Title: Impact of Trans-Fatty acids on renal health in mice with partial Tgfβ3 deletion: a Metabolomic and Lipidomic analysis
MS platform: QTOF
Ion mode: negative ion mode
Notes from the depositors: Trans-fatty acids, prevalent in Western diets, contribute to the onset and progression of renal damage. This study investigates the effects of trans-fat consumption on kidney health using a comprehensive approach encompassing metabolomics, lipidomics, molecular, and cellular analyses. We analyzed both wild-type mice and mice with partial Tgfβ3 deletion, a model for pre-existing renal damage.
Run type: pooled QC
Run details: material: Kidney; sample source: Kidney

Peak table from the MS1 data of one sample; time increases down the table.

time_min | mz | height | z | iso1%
19.80 | 861.540 | 1.1e3 | - | -
19.80 | 791.557 | 9.2e2 | - | -
19.81 | 776.571 | 2.8e3 | 1 | 51
19.81 | 648.630 | 2.4e3 | - | -
19.81 | 649.634 | 1.7e3 | - | -
19.81 | 773.497 | 1.3e3 | - | -
19.81 | 764.598 | 9.9e2 | - | -
19.81 | 775.493 | 9.7e2 | - | -
19.81 | 1024.938 | 8.9e2 | - | -
19.83 | 762.622 | 2.0e3 | 1 | 50
19.83 | 642.961 | 1.0e3 | - | -
19.85 | 794.627 | 1.1e3 | - | -
19.86 | 989.648 | 1.2e3 | 1 | 92
19.86 | 295.990 | 9.9e2 | - | -
19.88 | 1063.651 | 1.4e3 | - | -
19.90 | 178.992 | 9.0e2 | - | -
19.91 | 849.662 | 1.3e3 | 1 | 57
19.93 | 996.668 | 1.8e3 | - | -
19.93 | 1005.620 | 1.3e3 | - | -
19.93 | 911.656 | 9.5e2 | - | -
19.95 | 862.700 | 2.4e3 | - | -
19.96 | 929.684 | 1.7e3 | - | -
19.98 | 176.909 | 9.8e2 | - | -
20.01 | 799.669 | 1.3e3 | - | -
20.03 | 110.979 | 1.7e3 | - | -
20.03 | 1064.657 | 1.0e3 | - | -
20.05 | 522.967 | 1.2e3 | - | -
20.08 | 165.938 | 9.0e2 | - | -
20.11 | 995.664 | 3.1e3 | - | -
20.11 | 1184.192 | 1.1e3 | - | -
20.13 | 829.096 | 8.9e2 | - | -
20.16 | 522.973 | 1.1e3 | - | -
20.20 | 697.654 | 1.1e3 | - | -
20.23 | 301.932 | 1.2e3 | - | -
20.26 | 918.669 | 2.9e3 | 1 | 71
20.28 | 370.003 | 1.6e3 | - | -
20.28 | 1174.166 | 1.2e3 | - | -
20.31 | 180.909 | 9.6e2 | - | -
20.36 | 740.676 | 1.3e3 | - | -
20.36 | 704.978 | 9.6e2 | - | -
